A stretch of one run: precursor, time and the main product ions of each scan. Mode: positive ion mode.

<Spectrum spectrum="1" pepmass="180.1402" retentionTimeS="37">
<mz>111.9640 121.0650 149.9607 155.0230 155.9768 156.9859 159.9661 161.9618 162.0340 163.0894 165.0435 167.0445 180.1386</mz>
<y>21 263 28 41 26 35 34 34 28 96 28 59 1000</y>
</Spectrum>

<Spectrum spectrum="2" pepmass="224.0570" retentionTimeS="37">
<mz>116.0458 134.0580 140.9917 144.0398 150.1092 154.9411 162.0555 162.0996 163.0582 164.0378 164.0654 165.0426 187.0507 195.0198 197.9817 206.0429</mz>
<y>64 64 41 137 46 43 1000 59 181 142 109 150 61 117 61 254</y>
</Spectrum>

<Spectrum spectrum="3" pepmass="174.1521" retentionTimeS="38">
<mz>90.0432 114.0492 138.9582 148.9573 150.0163 156.0134 163.0399 167.9539 174.1490</mz>
<y>47 32 45 59 38 32 50 30 1000</y>
</Spectrum>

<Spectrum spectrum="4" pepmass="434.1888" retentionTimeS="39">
<mz>130.9977 149.0231 169.1022 190.0376 209.0067 223.0574 230.0153 230.0968 256.0308 277.0336 308.2000 316.1615 325.1494 375.1526 392.1802 397.2035 416.1440 434.1888</mz>
<y>64 98 90 80 90 80 64 64 80 69 72 69 66 114 133 77 80 1000</y>
</Spectrum>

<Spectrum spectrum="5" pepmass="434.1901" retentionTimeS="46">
<mz>96.0417 149.0152 158.1192 169.0963 170.9845 183.1125 201.0644 212.1637 232.1219 235.0569 241.0703 245.0764 249.0779 273.1701 284.1340 287.1327 328.1621 434.1876</mz>
<y>67 69 88 153 67 64 210 64 62 110 67 69 105 79 62 103 72 1000</y>
</Spectrum>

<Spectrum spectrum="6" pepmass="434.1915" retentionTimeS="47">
<mz>127.0870 160.0320 169.0970 198.1633 204.0942 240.1719 248.9809 252.0841 265.0824 271.1640 301.0704 341.7985 343.0998 352.1609 405.6846 419.1634 421.2077 434.1888</mz>
<y>183 93 147 77 72 95 85 101 85 70 82 88 75 98 98 90 80 1000</y>
</Spectrum>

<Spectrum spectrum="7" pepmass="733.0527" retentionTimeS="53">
<mz>131.0048 149.0130 167.0231 283.0625 350.9926 367.0182 377.0253 377.2090 395.9727 398.0010 431.8857 446.9398 502.0013 527.1885 622.0317 644.0031 700.9011 715.1636</mz>
<y>609 937 236 245 273 345 1000 318 218 282 218 236 218 264 918 455 300 245</y>
</Spectrum>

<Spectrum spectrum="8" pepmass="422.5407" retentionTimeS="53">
<mz>123.9677 165.9792 167.0184 182.9699 184.0528 216.0130 230.1387 247.9266 271.0436 294.0896 302.0790 313.2128 313.8143 314.9836 352.9376 377.0193 397.0200 420.2076</mz>
<y>561 610 537 561 512 708 732 561 634 659 610 1000 610 854 512 927 683 537</y>
</Spectrum>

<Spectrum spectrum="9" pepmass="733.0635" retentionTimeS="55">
<mz>115.0361 132.9938 149.0137 247.9310 248.9205 376.7670 377.0265 397.0269 408.4846 437.0030 512.9540 558.0311 562.0392 584.1998 600.9932 622.0263 644.0049 644.1524</mz>
<y>210 210 420 350 238 231 448 203 203 259 224 224 217 203 280 1000 720 217</y>
</Spectrum>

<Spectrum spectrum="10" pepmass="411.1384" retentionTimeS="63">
<mz>136.0621 150.0359 158.0106 173.0964 189.0442 192.0019 209.9698 216.1171 251.1430 285.0383 308.6651 321.1050 341.2285 366.7723 391.1532 394.0204 409.1804 411.1379</mz>
<y>175 70 87 73 76 54 93 56 59 48 110 194 51 54 62 68 54 1000</y>
</Spectrum>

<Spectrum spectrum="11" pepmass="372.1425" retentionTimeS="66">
<mz>127.8881 128.0707 148.0763 181.1005 192.0661 218.0801 220.7910 227.1022 228.1030 239.0980 271.9287 279.9767 297.9855 323.1211 335.1255 348.9988 353.1324 370.1615</mz>
<y>77 115 125 120 148 77 71 1000 110 130 71 102 87 263 400 128 232 71</y>
</Spectrum>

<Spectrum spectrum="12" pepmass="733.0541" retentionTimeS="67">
<mz>115.0344 131.0035 163.9488 218.1030 230.0406 265.0463 338.7689 355.8803 373.9633 377.0169 386.0230 411.1526 514.4803 531.2129 602.0182 622.0321 644.0236 667.9982</mz>
<y>116 200 116 116 121 140 149 121 149 363 153 186 163 172 200 1000 279 135</y>
</Spectrum>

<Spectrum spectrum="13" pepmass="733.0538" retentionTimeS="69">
<mz>115.0371 130.9974 149.0137 288.9276 296.9948 377.7333 397.0361 423.0366 455.9895 462.0466 495.1497 545.8352 615.9372 622.0246 623.0309 641.0259 643.9975 712.9446</mz>
<y>274 240 461 353 157 152 157 157 167 142 152 152 216 1000 230 167 456 152</y>
</Spectrum>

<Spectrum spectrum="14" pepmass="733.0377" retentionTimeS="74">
<mz>115.0358 149.0127 308.9853 356.3687 364.2923 376.7218 377.0163 378.0160 410.9365 414.0361 540.0124 562.0014 602.0273 622.0291 623.0247 643.9287 644.0162 645.0289</mz>
<y>460 177 160 230 177 155 187 171 198 177 262 193 208 1000 187 198 679 155</y>
</Spectrum>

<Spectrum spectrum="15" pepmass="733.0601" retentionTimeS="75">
<mz>115.0332 131.0011 292.9141 298.9847 374.1913 376.2527 377.0173 408.9991 467.8977 520.0208 542.0032 582.0239 614.9847 622.0392 644.0037 645.0222 654.3928 659.0807</mz>
<y>291 367 215 253 184 184 418 203 222 196 222 184 196 1000 778 240 190 177</y>
</Spectrum>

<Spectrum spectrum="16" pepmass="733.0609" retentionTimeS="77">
<mz>131.0049 149.0118 247.9388 335.9632 377.0177 386.0221 439.9741 469.3649 476.0024 490.9746 541.1812 557.9965 610.1498 622.0237 623.0192 640.9883 642.6394 644.0172</mz>
<y>207 264 167 236 236 253 149 190 161 138 167 178 144 1000 213 167 213 293</y>
</Spectrum>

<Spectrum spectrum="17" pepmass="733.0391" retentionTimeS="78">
<mz>115.0204 115.0329 131.0022 149.0163 334.0751 377.0179 382.7264 386.0170 412.1042 421.1793 423.0416 535.9340 602.0223 622.0315 623.0386 644.0115 647.8230 648.4773</mz>
<y>118 103 87 196 84 551 93 283 97 87 168 87 240 1000 190 776 93 93</y>
</Spectrum>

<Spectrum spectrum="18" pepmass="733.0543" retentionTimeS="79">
<mz>115.0356 377.0175 378.0125 379.4063 381.8971 423.0452 442.0325 455.9868 562.0167 597.0620 599.3915 602.0270 603.9732 622.0263 622.0759 623.0290 644.0106 666.4546</mz>
<y>285 417 199 205 192 318 219 172 192 212 212 179 185 1000 219 225 987 225</y>
</Spectrum>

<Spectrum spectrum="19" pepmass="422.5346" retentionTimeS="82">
<mz>116.9827 121.0168 125.0335 131.0049 149.0183 168.0619 173.0005 201.0754 286.0607 329.0365 330.1219 331.1880 332.9333 336.1631 355.1807 377.0186 392.0333 397.0265</mz>
<y>571 595 738 476 571 738 500 548 595 548 595 690 476 690 524 1000 786 714</y>
</Spectrum>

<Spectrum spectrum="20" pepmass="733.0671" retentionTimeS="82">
<mz>131.0013 149.0112 169.0228 246.9246 279.0059 342.9539 377.0125 428.1488 539.9998 556.7728 602.0117 622.0288 623.0190 643.4442 644.0167 645.0148 666.5020 690.9490</mz>
<y>282 635 165 194 200 206 529 241 253 171 271 1000 247 194 353 353 200 177</y>
</Spectrum>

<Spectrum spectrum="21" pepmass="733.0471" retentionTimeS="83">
<mz>130.9992 149.0114 336.9538 356.9023 373.9602 377.0219 397.0263 423.0265 423.0550 425.1190 488.6587 540.0087 602.0255 611.0700 622.0289 641.4968 643.5206 644.0084</mz>
<y>186 236 174 211 186 950 161 161 236 180 174 211 497 168 751 161 217 1000</y>
</Spectrum>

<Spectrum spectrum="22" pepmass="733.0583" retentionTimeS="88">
<mz>115.0307 149.0109 243.9229 248.0285 274.9196 287.9550 376.4352 377.0144 377.0469 379.8781 380.9992 423.0533 428.4879 519.0043 602.0256 622.0313 644.0066 677.9657</mz>
<y>170 134 130 188 107 116 107 424 156 107 112 192 134 130 201 1000 696 125</y>
</Spectrum>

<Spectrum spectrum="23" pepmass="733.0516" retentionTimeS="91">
<mz>131.0002 149.0022 195.9077 376.3811 377.0112 401.9935 415.9755 478.9785 508.9964 522.0367 584.8227 602.0256 602.9653 620.6025 622.0241 623.0396 644.0132 645.0229</mz>
<y>365 262 166 255 407 200 234 179 179 338 172 262 200 221 1000 524 427 400</y>
</Spectrum>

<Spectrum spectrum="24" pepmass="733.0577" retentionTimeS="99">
<mz>131.0027 149.0112 149.0397 220.9905 288.9378 318.9442 328.9175 366.8704 377.0082 491.9502 518.7519 522.0043 622.0225 623.0225 635.6086 641.0080 644.0193 647.0478</mz>
<y>134 351 119 164 112 157 108 108 366 149 146 116 1000 131 108 205 496 149</y>
</Spectrum>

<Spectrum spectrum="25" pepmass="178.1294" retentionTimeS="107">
<mz>91.0536 118.9198 119.0499 128.9535 131.0004 131.9730 133.0030 146.9626 149.0141 155.0289 155.9706 167.0244 175.0872</mz>
<y>345 236 1000 255 691 200 227 336 973 191 218 318 255</y>
</Spectrum>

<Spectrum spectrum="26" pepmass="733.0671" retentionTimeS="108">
<mz>130.9995 149.0090 225.9298 247.0619 267.0030 377.0190 422.5206 427.0538 540.0143 583.4650 621.9008 622.0267 623.0353 641.0048 642.2188 644.0057 650.5235 674.8555</mz>
<y>459 304 127 141 191 1000 155 118 236 118 136 813 159 127 182 232 155 136</y>
</Spectrum>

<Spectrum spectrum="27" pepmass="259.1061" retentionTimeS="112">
<mz>114.9440 131.0024 133.0528 149.0142 161.9054 167.0158 183.1001 184.9910 185.0753 192.0587 214.0435 215.1211 223.0473 231.0556 236.8819 241.0903 244.0696 259.1090</mz>
<y>80 83 80 86 63 63 60 116 76 66 76 66 236 80 63 76 70 1000</y>
</Spectrum>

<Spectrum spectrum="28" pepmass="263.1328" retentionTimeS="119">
<mz>86.0964 103.0760 122.0099 136.0475 175.0400 203.1023 261.0941 261.1303 263.1366</mz>
<y>40 52 51 60 40 65 42 1000 200</y>
</Spectrum>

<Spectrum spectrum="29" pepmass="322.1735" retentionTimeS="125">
<mz>124.0753 135.9179 136.0764 138.0770 143.0655 164.0723 182.0808 183.0812 192.0106 220.1510 249.8758 280.1756 289.0903 302.1544 303.1011 303.1434 304.1429 305.1048</mz>
<y>86 62 291 76 72 590 1000 100 62 64 62 61 66 78 74 229 162 68</y>
</Spectrum>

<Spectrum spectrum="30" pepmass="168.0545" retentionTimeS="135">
<mz>84.9578 90.9764 112.9626 113.0385 116.9683 117.0378 124.1042 125.9550 126.0454 126.9709 133.0335 139.0512 144.9617 148.0549 151.0950 154.0489 164.9857 168.0546</mz>
<y>274 44 38 60 42 51 44 38 122 36 46 245 51 210 33 62 38 1000</y>
</Spectrum>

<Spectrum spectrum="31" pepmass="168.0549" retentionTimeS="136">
<mz>79.0532 84.9581 102.9673 113.0367 126.0483 126.9726 144.0001 144.9659 145.0614 147.0461 148.0557 151.1020 158.0459 159.0007 162.0096 168.0540</mz>
<y>73 138 62 71 116 119 54 68 96 82 186 85 51 54 59 1000</y>
</Spectrum>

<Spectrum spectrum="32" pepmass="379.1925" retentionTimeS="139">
<mz>133.0599 149.0164 151.8825 186.9629 212.1167 218.1057 222.1151 227.1966 230.0860 274.1092 303.1443 347.9956 355.1819 361.1538 373.0826 377.1343 377.1930 379.1924</mz>
<y>71 83 78 62 62 60 78 64 60 103 69 80 80 80 64 103 94 1000</y>
</Spectrum>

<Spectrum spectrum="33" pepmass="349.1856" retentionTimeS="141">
<mz>131.0741 174.0477 183.0875 196.9556 202.0681 204.0599 217.0862 222.0183 229.0970 247.8984 251.9241 275.1407 276.0900 304.0927 313.1079 324.9858 347.1993 349.1843</mz>
<y>79 83 86 76 95 121 76 108 76 76 121 86 83 98 95 83 83 1000</y>
</Spectrum>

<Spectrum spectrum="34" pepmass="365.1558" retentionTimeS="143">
<mz>91.0545 102.0214 137.0627 148.1008 156.0634 162.0512 188.1154 217.1256 236.0767 259.0663 274.9034 284.0926 303.8693 325.0894 340.0103 362.2361 363.1590 365.1571</mz>
<y>20 24 22 22 22 25 23 26 33 20 28 23 26 28 22 22 100 1000</y>
</Spectrum>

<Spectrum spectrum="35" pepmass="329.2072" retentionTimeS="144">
<mz>89.0593 90.0626 133.0851 134.0897 177.1129 178.1179 221.1379 239.1487 283.1724 327.2014 329.2073</mz>
<y>1000 56 942 86 373 45 59 68 56 802 62</y>
</Spectrum>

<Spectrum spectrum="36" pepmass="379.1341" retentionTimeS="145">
<mz>319.1353 320.1391 377.1422 379.1307</mz>
<y>159 56 1000 194</y>
</Spectrum>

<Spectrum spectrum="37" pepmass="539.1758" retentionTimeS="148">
<mz>148.0358 189.1318 210.8716 227.1060 269.1727 287.1469 329.1488 361.1371 375.1581 382.8926 400.2087 401.2550 413.8614 449.1044 476.4948 476.9007 536.1791 539.1780</mz>
<y>94 91 85 97 97 82 164 82 94 88 82 88 88 88 88 97 138 1000</y>
</Spectrum>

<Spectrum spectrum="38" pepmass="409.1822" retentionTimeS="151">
<mz>200.0841 215.1862 228.1263 250.1045 259.1028 299.0655 309.9946 318.0948 331.1445 331.9612 343.1487 351.3157 361.1353 365.9977 374.1204 398.1555 407.1917 409.1842</mz>
<y>29 22 23 27 23 24 22 23 28 24 22 30 38 22 35 32 44 1000</y>
</Spectrum>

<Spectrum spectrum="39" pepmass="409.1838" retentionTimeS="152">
<mz>349.1833 407.1884 409.1845</mz>
<y>138 1000 850</y>
</Spectrum>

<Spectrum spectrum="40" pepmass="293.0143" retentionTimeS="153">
<mz>125.0014 131.0564 132.0858 145.0299 182.0977 190.1238 193.1422 202.1081 203.1131 213.0767 232.0956 243.1566 250.0996 258.0628 261.0825 271.0074 291.1635 293.0164</mz>
<y>96 109 98 65 93 73 98 277 67 80 67 109 73 67 75 106 142 1000</y>
</Spectrum>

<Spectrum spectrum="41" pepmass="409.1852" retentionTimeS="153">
<mz>349.1832 407.1889 409.1868</mz>
<y>123 1000 93</y>
</Spectrum>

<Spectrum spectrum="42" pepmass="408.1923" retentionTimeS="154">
<mz>349.1830 350.1862 408.1917</mz>
<y>588 117 1000</y>
</Spectrum>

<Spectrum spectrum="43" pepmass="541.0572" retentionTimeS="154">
<mz>156.0112 271.0321 272.0348 273.0285</mz>
<y>401 1000 139 55</y>
</Spectrum>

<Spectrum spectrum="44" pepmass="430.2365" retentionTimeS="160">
<mz>87.0423 89.0594 103.0377 131.0696 133.0856 147.0668 177.1120 191.0892 221.1360 235.1189 415.2529 416.2549 430.2354</mz>
<y>52 480 253 45 550 55 297 48 95 55 1000 94 49</y>
</Spectrum>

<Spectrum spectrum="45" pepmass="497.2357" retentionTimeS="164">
<mz>164.9916 227.0990 244.1418 267.1136 283.1381 325.1267 326.1766 352.1159 365.6722 377.1308 406.1436 412.1198 463.1576 478.2218 492.9772 495.2277 495.2949 497.2363</mz>
<y>14 15 14 12 13 13 15 14 13 13 13 17 16 15 14 19 18 1000</y>
</Spectrum>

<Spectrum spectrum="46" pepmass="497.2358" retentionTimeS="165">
<mz>437.2375 438.2318 495.2410 497.2371</mz>
<y>151 41 1000 969</y>
</Spectrum>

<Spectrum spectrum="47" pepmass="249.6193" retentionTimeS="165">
<mz>139.0509 141.0428 142.9988 161.0639 163.0299 163.0638 168.9332 176.0818 183.0796 189.0430 196.0886 197.0792 205.0901 207.0530 225.0690 227.1043 228.1068 233.0682</mz>
<y>185 85 113 170 356 88 105 93 198 118 311 85 466 316 93 1000 90 95</y>
</Spectrum>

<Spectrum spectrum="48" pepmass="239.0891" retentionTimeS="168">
<mz>133.0900 162.0906 180.0753 201.1121 239.0895</mz>
<y>88 44 74 44 1000</y>
</Spectrum>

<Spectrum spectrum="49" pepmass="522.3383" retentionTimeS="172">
<mz>89.0592 133.0854 177.1115 221.1372 265.1657 415.2592 503.3063 504.3107 505.3112 520.3327 522.3383</mz>
<y>391 390 188 51 43 41 1000 180 52 802 55</y>
</Spectrum>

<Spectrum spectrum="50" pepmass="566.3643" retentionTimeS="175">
<mz>89.0590 133.0854 177.1122 547.3326 548.3354 564.3590 566.3663</mz>
<y>376 349 151 711 154 1000 51</y>
</Spectrum>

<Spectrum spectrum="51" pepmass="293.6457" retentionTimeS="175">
<mz>89.0598 131.1268 139.0530 145.0171 161.0605 163.0270 181.0387 189.0429 196.0856 207.0535 218.0955 233.0701 234.0775 240.1127 249.1222 251.0829 271.1321 277.0952</mz>
<y>294 251 231 148 199 351 225 345 202 690 425 590 140 151 351 712 1000 576</y>
</Spectrum>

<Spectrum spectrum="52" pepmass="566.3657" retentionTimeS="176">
<mz>87.0436 89.0591 133.0848 177.1118 547.3325 548.3342 549.3428 564.3589 566.3627</mz>
<y>42 309 346 157 705 192 47 1000 53</y>
</Spectrum>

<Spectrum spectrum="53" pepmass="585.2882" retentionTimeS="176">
<mz>525.2882 583.2940 585.2924</mz>
<y>135 1000 270</y>
</Spectrum>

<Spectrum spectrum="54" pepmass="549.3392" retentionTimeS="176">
<mz>89.0590 131.0689 133.0853 134.0880 175.0977 177.1117 178.1155 221.1373 265.1663 283.1791 309.1904 327.1982 353.2194 503.3052 547.3326 549.3438</mz>
<y>694 47 860 88 69 618 48 155 100 56 57 49 56 49 1000 49</y>
</Spectrum>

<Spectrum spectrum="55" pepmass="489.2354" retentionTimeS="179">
<mz>129.1137 130.1163 147.1183 155.0924 195.0813 219.1406 223.0733 237.0901 255.1025 256.1054 297.1122 306.1318 315.1221 471.2323 472.2209 473.2010 487.2184 489.2338</mz>
<y>52 27 20 23 39 24 53 39 153 38 82 22 52 31 29 20 80 1000</y>
</Spectrum>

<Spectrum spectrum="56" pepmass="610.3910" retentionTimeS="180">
<mz>89.0589 133.0858 177.1127 591.3593 592.3609 608.3841 610.3880</mz>
<y>230 264 114 483 129 1000 71</y>
</Spectrum>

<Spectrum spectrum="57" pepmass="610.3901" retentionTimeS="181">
<mz>89.0590 133.0857 177.1124 591.3611 592.3619 608.3847 610.3928</mz>
<y>315 320 166 558 113 1000 73</y>
</Spectrum>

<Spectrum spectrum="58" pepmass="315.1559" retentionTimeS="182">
<mz>110.0701 120.0478 153.0596 163.0280 177.1148 183.0782 189.0435 196.0422 196.0853 218.0986 223.0029 233.0684 240.1127 265.1030 277.1015 293.1443 305.0728 315.1588</mz>
<y>78 59 85 78 123 144 59 66 68 146 70 178 66 81 66 148 68 1000</y>
</Spectrum>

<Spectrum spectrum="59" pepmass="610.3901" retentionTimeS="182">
<mz>89.0588 133.0846 177.1124 265.1657 591.3577 592.3616 593.3624 608.3840</mz>
<y>222 304 98 49 485 176 42 1000</y>
</Spectrum>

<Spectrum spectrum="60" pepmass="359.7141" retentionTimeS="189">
<mz>89.0585 103.0366 120.0797 133.0854 144.0768 166.0907 173.0800 177.1128 184.0842 188.1056 207.0545 210.1205 221.1420 251.0774 254.1474 293.1555 315.1146 351.2055</mz>
<y>1000 258 187 759 736 793 221 368 204 549 214 334 174 184 151 144 154 334</y>
</Spectrum>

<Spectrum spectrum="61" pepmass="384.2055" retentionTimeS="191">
<mz>89.0585 90.0616 133.0860 144.0765 166.0912 168.0259 177.1126 188.1028 189.1107 207.0478 283.1701 316.1472 345.1538 372.0106 373.7207 381.6970 382.1974 384.2054</mz>
<y>119 16 27 26 39 10 21 53 12 10 9 9 9 9 27 65 14 1000</y>
</Spectrum>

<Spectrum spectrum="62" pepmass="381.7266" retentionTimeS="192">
<mz>89.0590 124.0803 133.0855 144.0765 166.0911 175.0982 177.1127 188.1036 207.0542 210.1175 221.1368 232.1276 233.0665 240.1099 251.0798 254.1435 359.1819 373.2147</mz>
<y>1000 104 940 527 552 215 567 501 111 283 160 203 93 147 104 155 205 481</y>
</Spectrum>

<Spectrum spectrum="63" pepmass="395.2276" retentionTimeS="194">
<mz>89.0585 102.0666 124.0803 133.0868 144.0772 166.0895 177.1112 188.1041 210.1118 221.1384 232.1342 256.0943 265.1631 283.1750 365.0907 366.0984 393.1257 395.2253</mz>
<y>1000 108 96 512 247 329 208 227 83 163 75 136 70 83 220 61 524 145</y>
</Spectrum>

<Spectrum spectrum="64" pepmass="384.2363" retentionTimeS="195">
<mz>80.0537 87.0425 89.0592 102.0669 111.0729 124.0793 133.0852 134.0884 142.0913 146.0944 155.0994 164.1035 168.1066 177.1121 199.1248 221.1362 384.2356</mz>
<y>142 56 738 180 52 200 1000 72 40 104 221 52 76 430 68 102 42</y>
</Spectrum>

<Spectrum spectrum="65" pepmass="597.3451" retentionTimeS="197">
<mz>187.1026 227.0801 275.0379 292.0438 365.0930 395.1658 413.5066 453.1396 455.1731 467.0871 511.6677 513.1715 538.8233 551.1630 559.0087 585.2703 595.3325 597.3438</mz>
<y>44 36 44 60 42 36 35 38 36 37 44 41 44 48 38 36 138 1000</y>
</Spectrum>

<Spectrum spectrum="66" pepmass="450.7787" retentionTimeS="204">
<mz>80.0546 89.0589 90.0626 102.0659 103.0399 113.0566 124.0794 133.0854 134.0888 151.0976 155.1009 168.1083 175.0965 177.1114 199.1234 221.1388 265.1602 375.1183</mz>
<y>131 843 97 114 60 54 181 1000 60 48 237 59 54 590 99 279 89 59</y>
</Spectrum>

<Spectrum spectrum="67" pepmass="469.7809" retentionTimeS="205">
<mz>80.0524 89.0590 102.0662 124.0806 131.0695 133.0844 146.0942 155.0998 166.0885 177.1115 188.1048 199.1239 210.1167 221.1373 232.1279 461.2748 461.7711 467.1537</mz>
<y>95 1000 141 161 106 961 130 305 95 540 98 134 109 228 242 107 185 135</y>
</Spectrum>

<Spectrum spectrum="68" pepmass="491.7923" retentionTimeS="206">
<mz>89.0588 133.0856 134.0886 144.0766 166.0900 177.1123 188.1031 199.1245 210.1168 221.1369 232.1307 254.1407 276.1588 472.2928 473.1548 481.3093 483.2777 483.7818</mz>
<y>783 1000 125 233 408 440 397 103 367 143 343 91 96 134 150 174 607 355</y>
</Spectrum>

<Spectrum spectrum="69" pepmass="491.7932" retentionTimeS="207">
<mz>89.0594 133.0847 134.0912 144.0770 166.0922 177.1111 188.1049 193.0480 210.1158 221.1414 232.1312 243.1522 254.1429 281.1067 472.2973 475.2171 483.2818 483.7888</mz>
<y>696 1000 202 365 217 762 447 793 316 201 176 350 169 191 169 291 710 355</y>
</Spectrum>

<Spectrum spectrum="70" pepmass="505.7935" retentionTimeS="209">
<mz>87.0418 89.0589 131.0715 133.0868 144.0755 155.0970 166.0883 175.0946 176.1033 177.1124 188.1022 199.1239 210.1177 221.1383 243.1208 243.1563 254.1458 503.2278</mz>
<y>229 749 205 1000 391 222 640 165 147 602 352 209 323 341 134 185 306 143</y>
</Spectrum>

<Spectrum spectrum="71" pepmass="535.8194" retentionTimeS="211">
<mz>89.0587 133.0848 144.0778 166.0913 177.1132 188.1034 193.0482 194.0488 210.1149 232.1291 254.1413 276.1565 524.8286 525.3369 527.3098 527.8082 528.3055 535.8239</mz>
<y>865 1000 178 282 527 503 514 169 307 231 267 287 271 212 692 468 212 665</y>
</Spectrum>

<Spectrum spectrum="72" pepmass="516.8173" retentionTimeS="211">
<mz>80.0535 87.0417 89.0589 90.0614 102.0674 111.0726 124.0819 133.0854 134.0875 155.0991 164.1057 168.1051 177.1126 193.0505 199.1238 221.1395 243.1482 265.1676</mz>
<y>121 76 851 45 109 58 161 1000 140 217 96 49 760 123 214 265 102 133</y>
</Spectrum>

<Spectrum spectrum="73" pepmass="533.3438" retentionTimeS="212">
<mz>89.0580 103.0373 103.0717 133.0871 166.0941 177.1127 188.1031 193.0487 210.1156 221.1371 230.1451 232.1296 237.0761 254.1388 298.1700 524.8378 527.2989 531.3360</mz>
<y>1000 226 116 539 233 345 278 280 310 175 147 265 112 170 172 231 140 136</y>
</Spectrum>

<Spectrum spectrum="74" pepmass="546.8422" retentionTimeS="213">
<mz>87.0426 89.0591 133.0854 144.0777 155.0990 166.0903 177.1122 188.1028 199.1257 210.1157 221.1388 232.1301 243.1546 254.1389 265.1657 538.3333 545.2870 546.8453</mz>
<y>86 937 1000 103 111 226 625 269 276 170 402 194 143 183 145 95 277 154</y>
</Spectrum>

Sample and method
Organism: Homo sapiens
Instrument: maXis impact HD
Preparation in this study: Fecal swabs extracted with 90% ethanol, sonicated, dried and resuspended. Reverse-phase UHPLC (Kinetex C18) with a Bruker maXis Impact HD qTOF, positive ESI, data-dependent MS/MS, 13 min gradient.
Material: stool (fecal swab)
Extract: 90% ethanol-water
Method: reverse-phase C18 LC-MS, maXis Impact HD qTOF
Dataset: American Gut Phase 1 - Metabolomics
